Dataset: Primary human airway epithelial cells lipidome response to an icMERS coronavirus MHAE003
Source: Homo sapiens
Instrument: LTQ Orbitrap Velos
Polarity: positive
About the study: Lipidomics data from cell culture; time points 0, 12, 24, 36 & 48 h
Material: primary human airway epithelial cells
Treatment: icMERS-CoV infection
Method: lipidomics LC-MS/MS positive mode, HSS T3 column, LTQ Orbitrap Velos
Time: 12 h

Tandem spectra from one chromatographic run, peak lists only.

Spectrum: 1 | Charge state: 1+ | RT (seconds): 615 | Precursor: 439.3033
peak_mz,abundance
307.373,129
365.407,139
379.437,292
381.429,135
383.352,102
393.448,101
394.359,210
407.422,225
421.430,999
422.414,211

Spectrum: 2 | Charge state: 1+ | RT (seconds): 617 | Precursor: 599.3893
peak_mz,abundance
184.225,538
216.270,622
298.329,999
302.337,251
385.436,229
459.564,97
467.548,372
499.468,863
554.504,278
581.537,75

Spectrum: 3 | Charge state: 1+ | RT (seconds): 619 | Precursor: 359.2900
peak_mz,abundance
203.230,66
283.222,87
299.284,54
301.259,70
302.366,70
303.255,121
313.254,95
317.291,60
323.286,62
341.293,999

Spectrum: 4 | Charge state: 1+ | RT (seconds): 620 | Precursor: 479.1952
peak_mz,abundance
367.233,56
388.413,26
421.429,26
423.253,999
433.420,30
434.436,39
447.322,175
460.424,54
461.443,122
462.544,29

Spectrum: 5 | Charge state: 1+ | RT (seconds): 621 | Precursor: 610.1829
peak_mz,abundance
149.045,139
221.084,226
239.095,159
281.051,113
285.009,280
299.062,208
355.070,999
400.984,82
415.036,104
418.995,79

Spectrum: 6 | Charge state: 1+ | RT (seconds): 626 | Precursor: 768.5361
peak_mz,abundance
302.279,67
385.365,489
424.471,22
467.470,999
468.452,29
485.551,47
585.539,631
707.662,47
750.686,53
751.709,21

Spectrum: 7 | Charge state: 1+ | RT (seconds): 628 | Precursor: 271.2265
peak_mz,abundance
135.159,175
161.163,99
169.191,164
201.188,499
213.233,301
215.237,999
225.282,430
236.210,108
243.996,131
254.305,731

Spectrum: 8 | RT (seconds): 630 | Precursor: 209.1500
peak_mz,abundance
107.143,31
125.165,42
139.184,72
149.153,131
152.150,59
153.164,135
173.178,32
177.227,31
181.169,65
191.240,999

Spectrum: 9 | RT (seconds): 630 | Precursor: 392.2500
peak_mz,abundance
207.113,28
308.198,999
374.244,562
392.254,594

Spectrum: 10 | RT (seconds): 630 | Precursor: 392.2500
peak_mz,abundance
308.374,233
309.062,24
374.436,999
375.224,139

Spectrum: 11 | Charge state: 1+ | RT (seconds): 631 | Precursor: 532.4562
peak_mz,abundance
140.167,267
281.293,528
282.237,162
307.320,89
392.421,645
394.486,999
446.510,282
459.560,84
515.536,232
516.546,82

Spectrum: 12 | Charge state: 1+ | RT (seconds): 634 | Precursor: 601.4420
peak_mz,abundance
153.200,50
210.231,999
210.934,145
392.398,25
489.578,33

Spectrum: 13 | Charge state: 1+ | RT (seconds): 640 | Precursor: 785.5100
peak_mz,abundance
199.222,226
375.422,136
376.466,117
392.381,747
393.449,999
394.388,721
725.695,122
767.906,410
768.828,285
777.330,284

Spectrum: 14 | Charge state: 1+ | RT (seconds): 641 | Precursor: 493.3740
peak_mz,abundance
380.664,34
381.470,76
382.454,38
392.394,725
393.425,999
394.413,136
395.420,58
475.523,46
476.553,95
477.494,31

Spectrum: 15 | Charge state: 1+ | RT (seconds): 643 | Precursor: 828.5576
peak_mz,abundance
435.493,282
689.736,280
741.492,181
742.325,220
768.739,233
796.543,272
799.471,244
810.121,231
811.032,999
811.804,339

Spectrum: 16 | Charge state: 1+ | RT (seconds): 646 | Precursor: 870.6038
peak_mz,abundance
618.814,174
685.854,929
732.996,146
764.799,158
803.730,999
807.515,174
812.821,271
821.483,152
838.862,141
852.987,529

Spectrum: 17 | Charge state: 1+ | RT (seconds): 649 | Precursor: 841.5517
peak_mz,abundance
449.658,395
450.439,944
657.073,348
723.198,327
729.875,286
747.587,351
783.842,287
809.641,271
823.800,999
824.795,682

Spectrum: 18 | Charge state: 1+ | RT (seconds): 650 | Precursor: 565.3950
peak_mz,abundance
156.197,146
174.177,313
392.403,999
393.358,40
546.549,29
547.545,599

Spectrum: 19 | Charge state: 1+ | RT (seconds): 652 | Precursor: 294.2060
peak_mz,abundance
140.143,157
149.060,179
220.132,71
221.116,80
247.170,115
276.192,74
276.232,195
277.216,198
289.168,80
294.210,999

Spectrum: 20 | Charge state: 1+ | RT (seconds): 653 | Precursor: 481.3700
peak_mz,abundance
368.407,38
392.419,313
393.412,999
394.411,362
462.656,48

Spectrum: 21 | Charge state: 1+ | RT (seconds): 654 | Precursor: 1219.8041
peak_mz,abundance
782.241,330
883.339,374
929.645,732
1006.278,441
1051.557,954
1120.836,999
1133.231,588
1156.620,391
1175.888,524
1201.915,505

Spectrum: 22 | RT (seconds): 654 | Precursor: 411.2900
peak_mz,abundance
233.162,129
295.340,115
351.315,214
365.440,111
375.414,150
379.426,171
392.452,166
393.382,999
394.381,190
402.258,176

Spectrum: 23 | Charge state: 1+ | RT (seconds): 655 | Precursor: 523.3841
peak_mz,abundance
132.113,999
392.398,171
393.439,75
410.436,143
411.472,106
449.382,126
463.447,108
465.442,208
491.437,79
505.342,474

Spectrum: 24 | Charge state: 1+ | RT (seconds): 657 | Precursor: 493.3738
peak_mz,abundance
392.423,999
393.398,194
394.460,97
448.475,32
474.933,25
475.804,43
476.499,87

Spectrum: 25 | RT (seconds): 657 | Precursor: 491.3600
peak_mz,abundance
100.112,486
308.197,277
374.244,227
379.269,59
392.254,999

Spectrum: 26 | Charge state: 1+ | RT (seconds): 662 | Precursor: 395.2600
peak_mz,abundance
140.107,97
239.198,99
281.196,277
282.200,604
283.207,120
309.200,333
310.203,651
311.205,999
375.248,99
377.252,723

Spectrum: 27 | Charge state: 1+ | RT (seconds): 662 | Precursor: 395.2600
peak_mz,abundance
281.323,79
282.307,166
283.318,31
309.318,44
310.324,88
311.318,31
374.388,49
375.434,49
376.366,999
377.367,391

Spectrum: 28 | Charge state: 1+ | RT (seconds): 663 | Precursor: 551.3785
peak_mz,abundance
142.162,73
160.185,142
392.351,999
393.261,43
532.601,24
533.526,416
534.449,21

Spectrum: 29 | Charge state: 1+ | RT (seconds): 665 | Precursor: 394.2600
peak_mz,abundance
140.107,33
281.196,270
282.200,96
308.198,183
309.200,518
310.203,999
374.244,41
375.248,45
376.250,680
394.260,397

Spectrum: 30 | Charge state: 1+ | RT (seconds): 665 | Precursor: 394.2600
peak_mz,abundance
281.388,65
308.387,29
309.418,112
310.377,26
374.614,25
375.463,999
376.509,323

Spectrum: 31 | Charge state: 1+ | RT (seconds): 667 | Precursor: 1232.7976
peak_mz,abundance
667.534,667
741.705,449
862.665,378
866.617,485
1078.681,391
1152.491,410
1175.472,501
1188.766,380
1214.955,853
1215.657,999

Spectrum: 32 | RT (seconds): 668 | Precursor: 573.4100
peak_mz,abundance
139.139,37
182.190,999
182.793,147
383.357,30
392.403,309
393.030,23
513.588,24
539.529,79
555.585,103
556.544,48

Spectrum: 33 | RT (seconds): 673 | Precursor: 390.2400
peak_mz,abundance
223.187,39
306.270,999
307.250,208
362.340,55
372.378,59

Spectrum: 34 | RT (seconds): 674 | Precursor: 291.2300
peak_mz,abundance
151.073,51
207.113,39
221.151,999
234.124,54
291.230,486

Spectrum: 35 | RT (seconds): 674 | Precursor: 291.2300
peak_mz,abundance
207.217,71
221.229,999
221.899,94
234.242,59
235.235,54
245.246,27
272.304,39
273.316,148

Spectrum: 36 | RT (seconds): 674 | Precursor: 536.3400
peak_mz,abundance
144.138,213
145.135,110
149.045,412
167.056,154
281.051,530
299.062,999
344.976,143
359.029,160
415.037,516
536.342,93

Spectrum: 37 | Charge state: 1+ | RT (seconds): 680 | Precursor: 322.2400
peak_mz,abundance
195.210,64
210.181,109
222.245,97
237.262,62
238.282,73
251.267,226
252.273,127
277.337,57
286.324,95
304.358,999

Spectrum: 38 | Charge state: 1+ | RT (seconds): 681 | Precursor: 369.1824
peak_mz,abundance
219.257,20
256.309,23
293.337,29
295.345,20
313.250,999
313.964,114
323.388,24

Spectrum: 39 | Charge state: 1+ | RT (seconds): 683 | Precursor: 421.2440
peak_mz,abundance
140.143,80
149.060,27
281.245,154
282.247,22
291.194,100
307.261,32
308.256,42
375.252,42
376.260,999

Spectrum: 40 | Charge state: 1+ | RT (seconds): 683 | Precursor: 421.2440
peak_mz,abundance
308.345,28
319.265,999
320.340,24
337.281,171
375.379,73
376.375,378
403.392,84
404.401,64

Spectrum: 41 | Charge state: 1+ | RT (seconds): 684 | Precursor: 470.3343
peak_mz,abundance
116.138,631
258.217,159
273.298,89
316.305,111
407.399,254
425.418,390
435.435,74
452.427,217
453.455,999
455.406,133

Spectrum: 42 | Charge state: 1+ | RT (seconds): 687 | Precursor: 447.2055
peak_mz,abundance
95.026,10
165.031,76
241.062,36
297.126,60
335.081,13
353.188,463
391.143,227
447.206,999

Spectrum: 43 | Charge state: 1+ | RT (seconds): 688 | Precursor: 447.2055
peak_mz,abundance
335.284,41
353.380,726
390.651,41
391.359,999
401.468,39
403.445,37
415.410,34
428.435,55
429.500,232
431.181,247

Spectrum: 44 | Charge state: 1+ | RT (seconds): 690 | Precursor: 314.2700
peak_mz,abundance
254.313,133
255.250,114
258.215,246
268.325,167
272.271,165
278.209,224
282.328,195
286.262,190
296.322,999
297.290,342

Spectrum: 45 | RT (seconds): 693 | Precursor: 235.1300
peak_mz,abundance
113.101,410
135.121,999
149.162,33
161.168,45
163.143,23
165.155,50
167.111,100
189.213,43
191.241,26
198.249,49

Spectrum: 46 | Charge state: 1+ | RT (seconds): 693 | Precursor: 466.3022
peak_mz,abundance
319.285,307
320.282,224
337.316,51
338.311,32
376.438,23
421.370,999
422.354,997
423.074,44
449.425,40

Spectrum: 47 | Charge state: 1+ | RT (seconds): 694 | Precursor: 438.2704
peak_mz,abundance
96.081,82
291.194,112
308.197,270
309.200,611
337.185,52
338.232,161
374.245,77
375.248,540
392.255,106
393.257,999

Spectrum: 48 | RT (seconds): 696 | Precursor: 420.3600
peak_mz,abundance
140.143,491
149.060,98
246.243,64
281.245,999
307.260,295
308.255,321
333.253,182
347.753,61
360.161,75
415.367,58

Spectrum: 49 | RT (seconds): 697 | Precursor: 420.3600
peak_mz,abundance
281.336,999
319.393,58
333.400,267
361.381,52
364.158,110
375.412,73
376.427,77
384.475,74
402.325,410
403.438,308

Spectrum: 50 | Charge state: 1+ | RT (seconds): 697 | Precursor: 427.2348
peak_mz,abundance
140.158,123
269.331,348
287.210,111
367.390,135
369.414,96
381.410,156
382.455,106
395.434,160
409.457,999
410.466,365

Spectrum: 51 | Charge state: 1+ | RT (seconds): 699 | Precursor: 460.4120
peak_mz,abundance
321.379,285
347.422,74
348.391,999
349.330,27
402.404,29
403.410,23
404.361,44
442.380,32
443.387,20

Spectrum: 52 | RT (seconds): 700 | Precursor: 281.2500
peak_mz,abundance
141.158,475
147.133,569
149.177,678
151.167,543
155.045,426
165.137,755
197.236,764
221.276,729
225.246,999
262.317,642

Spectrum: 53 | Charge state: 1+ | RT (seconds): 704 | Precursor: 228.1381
peak_mz,abundance
129.169,50
140.181,90
143.186,67
186.227,53
193.213,113
196.244,83
200.206,162
210.250,999
211.211,681
211.980,48

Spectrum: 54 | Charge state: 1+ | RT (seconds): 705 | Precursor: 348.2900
peak_mz,abundance
140.174,222
149.104,137
182.194,122
235.226,283
236.290,109
285.307,151
292.248,195
302.293,127
330.347,999
331.347,400

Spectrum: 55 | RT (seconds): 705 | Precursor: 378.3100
peak_mz,abundance
266.251,999
266.867,82
333.361,322
360.347,58

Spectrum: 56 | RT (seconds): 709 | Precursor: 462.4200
peak_mz,abundance
209.243,832
444.426,999

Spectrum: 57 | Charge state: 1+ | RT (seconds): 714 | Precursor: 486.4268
peak_mz,abundance
140.168,506
375.400,367
405.424,290
423.504,624
428.454,175
430.522,151
441.536,759
451.505,399
468.504,988
469.482,999

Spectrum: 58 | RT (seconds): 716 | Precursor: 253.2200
peak_mz,abundance
123.165,169
138.169,339
139.084,201
151.169,131
193.178,206
195.246,288
217.257,591
221.236,999
225.287,145
236.218,592

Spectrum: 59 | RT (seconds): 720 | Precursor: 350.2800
peak_mz,abundance
140.145,92
141.082,31
149.134,167
150.168,37
184.237,297
210.266,35
305.298,243
308.309,53
316.341,30
332.392,999

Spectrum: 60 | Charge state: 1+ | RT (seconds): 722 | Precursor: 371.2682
peak_mz,abundance
255.211,205
259.252,176
287.308,187
308.341,153
311.361,189
315.257,657
325.286,216
329.203,151
353.342,999
354.929,398

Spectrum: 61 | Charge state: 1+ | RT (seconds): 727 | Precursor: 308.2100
peak_mz,abundance
140.128,188
191.204,95
207.192,726
225.237,134
235.185,80
252.304,296
271.149,110
280.298,167
290.350,999
299.263,315

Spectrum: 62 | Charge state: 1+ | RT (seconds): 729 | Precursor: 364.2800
peak_mz,abundance
149.120,46
266.233,55
290.318,65
305.375,45
308.372,51
319.355,47
322.378,44
332.408,58
346.407,999
347.355,341

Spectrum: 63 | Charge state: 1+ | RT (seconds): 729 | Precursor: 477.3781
peak_mz,abundance
102.128,54
140.107,8
191.107,7
211.130,56
305.245,17
323.256,124
365.254,313
405.333,12
477.379,999

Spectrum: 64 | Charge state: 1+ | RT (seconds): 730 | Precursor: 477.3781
peak_mz,abundance
211.238,44
323.380,208
365.423,999
374.396,31
375.429,34
390.396,55
419.414,32
445.458,30
459.482,150
460.438,86

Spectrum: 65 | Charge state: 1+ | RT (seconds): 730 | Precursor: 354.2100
peak_mz,abundance
103.113,558
175.162,354
189.186,60
231.225,99
232.197,182
296.347,58
318.370,83
335.388,92
336.407,999
337.337,510

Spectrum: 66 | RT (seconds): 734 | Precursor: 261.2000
peak_mz,abundance
135.087,89
149.143,395
177.217,93
187.174,206
191.166,121
203.170,125
205.195,139
217.221,80
233.246,146
243.240,999

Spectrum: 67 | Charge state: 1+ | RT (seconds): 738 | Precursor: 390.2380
peak_mz,abundance
223.158,36
306.288,999
307.256,202
362.358,58
372.332,29

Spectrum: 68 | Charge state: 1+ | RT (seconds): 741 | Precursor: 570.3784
peak_mz,abundance
507.395,524
510.527,250
512.472,346
525.577,190
534.486,177
535.481,292
538.471,182
551.586,207
552.510,845
553.508,999

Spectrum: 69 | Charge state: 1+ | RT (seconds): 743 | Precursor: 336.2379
peak_mz,abundance
179.171,37
199.055,32
231.211,36
235.185,106
248.305,29
250.209,33
291.321,999
292.206,35
305.244,51
317.747,97

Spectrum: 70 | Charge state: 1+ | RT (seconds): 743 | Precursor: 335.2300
peak_mz,abundance
195.204,28
223.279,42
233.230,40
265.316,247
265.940,27
293.316,34
317.391,999

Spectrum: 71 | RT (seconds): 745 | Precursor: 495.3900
peak_mz,abundance
341.398,90
383.380,999
392.440,323
435.468,64
437.483,249
439.380,101
448.532,335
450.423,50
477.525,286
478.530,487

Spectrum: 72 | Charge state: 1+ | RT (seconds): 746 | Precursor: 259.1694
peak_mz,abundance
137.078,166
149.107,999
175.222,120
185.147,381
189.158,171
199.197,184
203.196,889
203.867,165
215.240,108
231.271,271

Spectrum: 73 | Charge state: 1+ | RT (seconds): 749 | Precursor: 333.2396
peak_mz,abundance
149.162,60
211.229,113
255.240,114
259.299,58
273.275,271
277.278,88
287.338,65
291.177,61
315.310,999
316.207,67

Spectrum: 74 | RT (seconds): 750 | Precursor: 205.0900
peak_mz,abundance
123.149,92
135.131,724
145.191,28
149.110,999
161.182,93
163.162,722
177.218,471
187.225,671

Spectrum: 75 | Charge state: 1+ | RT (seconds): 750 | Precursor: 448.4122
peak_mz,abundance
140.140,477
300.317,127
336.415,999
337.202,93
346.376,39
390.383,260
392.376,46
430.465,175
431.452,90
432.269,52

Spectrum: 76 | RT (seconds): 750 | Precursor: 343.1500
peak_mz,abundance
149.060,999
150.063,115
205.086,283
219.101,481
220.105,841
221.081,514
221.107,949
283.110,224
287.069,553
325.216,196

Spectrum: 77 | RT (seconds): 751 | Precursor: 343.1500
peak_mz,abundance
149.110,608
163.206,80
205.262,92
219.218,160
220.184,488
221.210,716
283.304,163
285.294,117
287.251,450
325.369,999

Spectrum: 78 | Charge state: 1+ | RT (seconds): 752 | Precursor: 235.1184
peak_mz,abundance
113.117,159
135.178,157
149.123,449
161.179,138
167.115,417
179.026,999
179.906,89
189.205,257
193.213,172
218.227,105

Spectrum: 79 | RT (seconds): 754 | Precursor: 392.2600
peak_mz,abundance
207.113,101
222.123,26
224.140,25
290.184,63
306.181,228
307.184,651
308.197,999
344.285,34
364.279,37
374.244,408

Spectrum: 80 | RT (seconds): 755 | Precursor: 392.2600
peak_mz,abundance
289.332,100
290.350,53
306.368,81
307.357,277
308.357,271
374.418,999
375.121,107

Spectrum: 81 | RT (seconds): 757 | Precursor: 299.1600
peak_mz,abundance
74.109,252
149.141,150
177.187,999
197.207,93
225.287,119
239.237,105
241.232,167
243.258,211
271.222,280
281.302,517

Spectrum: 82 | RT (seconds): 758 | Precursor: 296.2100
peak_mz,abundance
170.212,104
184.092,112
221.034,88
222.162,875
223.233,999
224.200,172
260.315,144
261.314,279
264.330,96
280.245,254

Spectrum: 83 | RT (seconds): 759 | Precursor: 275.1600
peak_mz,abundance
149.142,210
191.219,132
201.217,121
205.211,165
217.253,174
219.242,316
229.228,214
233.241,204
247.218,140
257.263,999

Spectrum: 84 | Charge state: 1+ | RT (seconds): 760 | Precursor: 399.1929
peak_mz,abundance
109.101,20
140.143,26
149.060,63
175.016,24
199.073,39
227.047,27
283.109,49
287.068,221
343.131,999

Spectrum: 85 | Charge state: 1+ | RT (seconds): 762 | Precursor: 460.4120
peak_mz,abundance
322.340,28
348.423,999
349.396,83
403.369,22
404.339,142
442.506,27

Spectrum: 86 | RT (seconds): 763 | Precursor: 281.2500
peak_mz,abundance
123.134,150
145.117,45
149.138,65
205.263,52
207.161,92
223.154,71
235.258,79
245.264,375
263.305,999
264.255,76

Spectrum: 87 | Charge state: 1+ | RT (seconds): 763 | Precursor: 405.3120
peak_mz,abundance
219.249,91
237.282,109
331.344,78
332.346,408
349.253,443
359.402,88
373.318,103
386.459,140
387.420,999
388.368,119

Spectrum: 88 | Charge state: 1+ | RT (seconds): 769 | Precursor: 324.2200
peak_mz,abundance
149.124,118
179.192,115
198.240,155
210.140,108
224.277,111
267.747,178
282.171,110
307.381,999
310.278,110
310.965,107

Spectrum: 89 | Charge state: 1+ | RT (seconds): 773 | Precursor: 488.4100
peak_mz,abundance
140.184,155
334.382,78
348.403,91
349.394,92
375.451,234
376.408,999
431.684,33
443.507,34
470.518,75
471.533,51

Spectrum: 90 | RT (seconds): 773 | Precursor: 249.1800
peak_mz,abundance
135.125,671
161.139,235
175.225,722
177.137,424
178.106,522
179.148,999
189.193,365
191.208,269
193.182,475
230.237,431

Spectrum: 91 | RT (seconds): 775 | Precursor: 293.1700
peak_mz,abundance
109.101,179
123.117,22
127.112,21
149.060,493
233.154,37
237.112,32
265.180,29
275.201,30
275.238,21
293.174,999

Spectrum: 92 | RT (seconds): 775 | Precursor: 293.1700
peak_mz,abundance
127.150,999
139.151,98
167.200,133
183.236,52
191.231,103
193.043,49
195.159,55
233.293,113
235.292,167
237.278,438

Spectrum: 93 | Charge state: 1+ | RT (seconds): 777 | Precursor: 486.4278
peak_mz,abundance
140.149,476
375.464,356
422.500,162
423.500,397
426.463,113
430.926,999
441.535,319
451.486,220
468.558,367
469.442,511

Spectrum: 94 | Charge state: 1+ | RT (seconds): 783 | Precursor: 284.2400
peak_mz,abundance
140.183,566
154.189,999
158.137,423
167.148,370
168.202,531
170.059,650
181.217,367
198.200,449
207.242,446
210.152,431

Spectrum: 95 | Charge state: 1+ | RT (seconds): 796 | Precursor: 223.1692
peak_mz,abundance
121.153,102
125.119,79
139.096,97
147.121,169
149.187,190
153.192,154
177.149,188
205.209,999
205.935,158
207.215,84

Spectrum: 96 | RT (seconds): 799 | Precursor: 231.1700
peak_mz,abundance
133.089,23
135.156,344
147.144,66
149.159,208
161.178,227
175.004,999
189.201,201
203.166,80
203.885,22
213.255,54

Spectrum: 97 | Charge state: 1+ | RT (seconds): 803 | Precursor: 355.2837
peak_mz,abundance
149.128,102
233.255,886
249.268,125
267.284,85
281.307,113
299.281,274
309.357,450
319.377,106
337.396,999
338.350,67

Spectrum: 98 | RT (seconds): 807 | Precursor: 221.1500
peak_mz,abundance
147.153,53
149.162,940
149.904,70
151.163,902
165.188,605
166.024,45
177.206,485
178.180,58
203.255,999
204.051,124

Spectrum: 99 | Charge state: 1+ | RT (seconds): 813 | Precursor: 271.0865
peak_mz,abundance
123.158,101
197.223,129
201.239,114
211.212,142
215.251,272
225.228,287
229.290,273
243.288,218
253.266,999
254.303,199

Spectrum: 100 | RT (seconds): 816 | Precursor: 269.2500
peak_mz,abundance
127.152,289
137.153,222
155.149,100
163.205,134
177.213,93
191.214,256
205.258,146
223.239,159
233.292,999
251.301,956

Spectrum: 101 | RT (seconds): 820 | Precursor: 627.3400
peak_mz,abundance
472.530,244
487.577,164
488.595,246
515.579,999
526.981,131
567.552,172
582.648,181
595.522,161
609.607,537
610.671,119

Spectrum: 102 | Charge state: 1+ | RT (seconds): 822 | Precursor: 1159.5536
peak_mz,abundance
367.442,192
560.178,291
591.418,999
811.889,174
830.907,327
1073.816,227
1094.932,187
1117.043,444
1124.170,614
1141.934,328

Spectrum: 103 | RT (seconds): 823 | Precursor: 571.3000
peak_mz,abundance
135.114,673
136.149,263
265.251,251
266.229,322
285.250,805
286.255,901
325.277,641
326.278,999
327.312,578
328.322,593

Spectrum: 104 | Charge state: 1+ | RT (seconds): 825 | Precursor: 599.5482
peak_mz,abundance
140.175,40
348.396,59
460.542,569
486.595,92
487.566,999

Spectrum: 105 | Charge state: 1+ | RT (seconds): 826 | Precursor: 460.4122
peak_mz,abundance
140.140,80
321.395,299
347.419,76
348.391,999
349.369,65
403.417,61
404.306,359
415.387,59
442.524,114
443.403,98

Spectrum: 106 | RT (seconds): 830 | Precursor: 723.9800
peak_mz,abundance
331.060,34
353.081,48
651.702,130
665.596,32
670.874,49
692.933,47
705.832,39
706.722,44
714.822,999
715.666,113

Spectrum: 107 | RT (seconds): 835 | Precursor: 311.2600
peak_mz,abundance
137.169,555
155.119,999
169.213,423
197.231,752
211.221,490
223.240,652
251.213,687
255.231,704
276.291,480
294.751,509

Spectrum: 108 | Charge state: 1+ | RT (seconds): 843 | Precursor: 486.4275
peak_mz,abundance
140.149,133
351.333,157
399.373,144
405.465,145
423.515,262
430.456,149
441.446,300
451.519,168
468.503,623
469.507,999

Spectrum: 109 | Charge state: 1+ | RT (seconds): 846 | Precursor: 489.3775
peak_mz,abundance
140.107,45
223.130,158
305.208,25
335.255,231
377.253,523
417.333,35
474.355,36
489.378,999

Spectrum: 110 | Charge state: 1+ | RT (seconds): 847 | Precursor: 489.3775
peak_mz,abundance
223.281,38
377.417,999
378.154,86
417.481,54
433.419,56
471.473,147
472.495,41
474.541,93

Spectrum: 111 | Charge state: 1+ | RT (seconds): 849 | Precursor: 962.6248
peak_mz,abundance
227.273,257
359.311,28
719.611,41
901.806,28
945.245,109
945.847,999
946.558,37

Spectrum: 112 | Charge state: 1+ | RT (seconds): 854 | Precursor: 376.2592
peak_mz,abundance
209.249,35
292.319,62
293.314,282
302.363,167
320.376,68
331.363,46
344.385,33
348.287,54
358.421,999
359.319,87

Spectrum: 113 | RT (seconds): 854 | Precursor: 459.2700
peak_mz,abundance
347.141,135
403.204,999
459.266,161

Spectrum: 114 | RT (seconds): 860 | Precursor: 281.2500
peak_mz,abundance
123.144,74
151.180,55
179.223,55
197.194,59
207.188,150
221.225,60
223.239,84
235.270,96
263.312,999
264.273,92

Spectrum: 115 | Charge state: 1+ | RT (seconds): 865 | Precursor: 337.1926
peak_mz,abundance
191.164,76
209.267,93
221.210,73
225.203,89
281.257,999
291.366,121
301.361,218
309.325,653
318.720,116
320.344,69

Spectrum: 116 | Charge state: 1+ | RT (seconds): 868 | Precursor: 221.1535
peak_mz,abundance
121.159,77
123.144,157
133.138,160
149.134,76
163.185,205
165.207,337
175.215,91
179.066,201
179.936,38
203.240,999

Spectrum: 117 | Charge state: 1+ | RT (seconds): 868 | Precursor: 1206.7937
peak_mz,abundance
117.091,106
121.065,252
131.070,124
133.086,999
147.080,203
149.096,125
165.091,134
177.112,156
247.205,674
291.232,584

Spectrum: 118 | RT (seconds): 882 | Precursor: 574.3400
peak_mz,abundance
434.533,283
435.516,254
461.512,893
462.472,519
514.597,222
515.547,433
516.513,298
555.732,495
556.563,999
557.612,551
